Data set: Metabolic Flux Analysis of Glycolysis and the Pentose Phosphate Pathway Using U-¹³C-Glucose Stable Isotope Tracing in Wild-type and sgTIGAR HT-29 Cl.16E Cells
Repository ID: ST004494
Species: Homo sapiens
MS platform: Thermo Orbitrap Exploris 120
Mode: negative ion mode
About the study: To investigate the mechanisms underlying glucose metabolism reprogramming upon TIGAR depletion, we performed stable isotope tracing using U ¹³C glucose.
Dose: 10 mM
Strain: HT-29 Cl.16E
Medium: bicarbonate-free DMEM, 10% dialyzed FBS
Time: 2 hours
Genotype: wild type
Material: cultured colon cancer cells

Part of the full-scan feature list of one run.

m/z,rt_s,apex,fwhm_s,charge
288.0701,245,3.4e5,2,1
124.0074,245,1.4e6,1,-
112.0517,245,3.9e5,2,-
201.0255,245,1.2e6,6,-
167.0210,245,9.6e5,1,1
146.9660,245,9.4e5,8,-
92.0345,245,4.9e5,1,-
119.9470,245,2.7e5,4,-
77.0155,245,2.5e5,1,-
255.2330,246,7.9e5,32,-
167.0211,246,1.6e6,1,1
130.0874,246,5.6e5,3,-
112.9856,246,4.8e5,2,-
116.9286,246,4.7e5,1,-
179.0561,246,3.8e5,3,-
347.0750,246,2.6e5,2,-
217.9524,246,2.2e5,2,-
202.0263,246,1.9e5,26,-
220.0075,247,1.6e6,2,-
300.0395,247,5.9e5,1,-
74.0248,247,5.8e5,18,-
158.9391,247,2.8e5,1,-
224.9589,247,2.7e5,2,-
160.9355,247,2.6e5,1,-
89.0244,247,1.9e6,2,-
286.9780,247,1.6e6,1,-
206.0101,247,1.5e6,2,-
277.0478,247,1.5e6,1,1
436.1130,247,1.2e6,1,-
265.0476,247,8.9e5,1,-
286.0400,247,7.9e5,1,-
118.0510,247,7.9e5,2,-
85.0043,247,5.1e5,4,-
119.0171,247,4.6e5,1,-
203.0285,247,4.1e5,1,-
293.0328,247,1.8e5,1,-
272.9998,247,1.3e6,2,-
215.0398,247,1.1e6,1,-
125.0068,247,8.0e5,4,-
283.1025,247,4.5e5,2,-
467.9938,247,2.6e5,1,-
506.0584,247,2.3e5,1,-
517.0134,247,1.2e6,2,-
599.0163,247,1.2e6,2,-
235.0370,247,7.6e5,2,-
529.1228,247,4.1e5,1,-
359.0620,247,3.4e5,1,-
769.0776,248,1.7e6,1,-
523.0681,248,1.6e6,2,-
441.0651,248,1.3e6,2,-
845.0252,248,1.1e6,1,-
112.0517,248,1.1e6,2,-
435.0102,248,1.0e6,2,-
681.0194,248,9.8e5,2,-
485.0030,248,9.5e5,1,-
410.9873,248,5.5e5,1,-
403.0002,248,5.3e5,1,-
283.0287,248,5.3e5,1,-
632.0007,248,4.7e5,1,-
687.0740,248,1.5e6,2,-
763.0224,248,1.5e6,1,-
207.0138,248,1.3e6,2,-
208.0062,248,1.1e6,2,-
118.9695,248,1.9e6,5,-
334.0499,248,1.2e6,3,-
1034.5460,248,1.2e6,1,-
420.0664,248,8.3e5,2,-
77.5592,248,7.2e5,2,-
137.7588,248,5.2e5,1,-
238.0471,248,1.6e6,2,-
364.9787,248,1.5e6,4,-
79.5606,249,1.8e6,1,-
528.9847,249,1.6e6,4,-
446.9816,249,1.6e6,5,-
662.0616,249,1.5e6,2,-
291.0074,249,1.5e6,12,-
416.0530,249,1.3e6,2,-
744.0650,249,1.3e6,2,-
937.0027,249,9.6e5,4,-
209.0044,249,9.2e5,2,-
125.0045,249,5.9e5,2,-
692.9911,249,1.7e6,5,-
1032.0956,249,1.6e6,2,-
911.0807,249,1.5e6,3,-
701.0225,249,1.3e6,12,-
498.0555,249,1.2e6,2,-
854.9995,249,1.1e6,4,-
537.0166,249,1.9e6,9,-
580.0590,249,1.7e6,2,-
716.0209,249,1.1e6,9,-
606.8376,249,1.1e6,5,-
200.9726,249,6.9e5,2,-
606.8325,250,1.2e6,8,-
345.0153,250,8.7e5,3,-
373.0104,250,1.6e6,8,-
714.9972,250,1.4e6,2,-
76.2561,250,8.5e5,4,-
117.2581,250,8.2e5,5,-
976.2542,251,7.4e5,4,-
158.2596,251,5.8e5,2,-
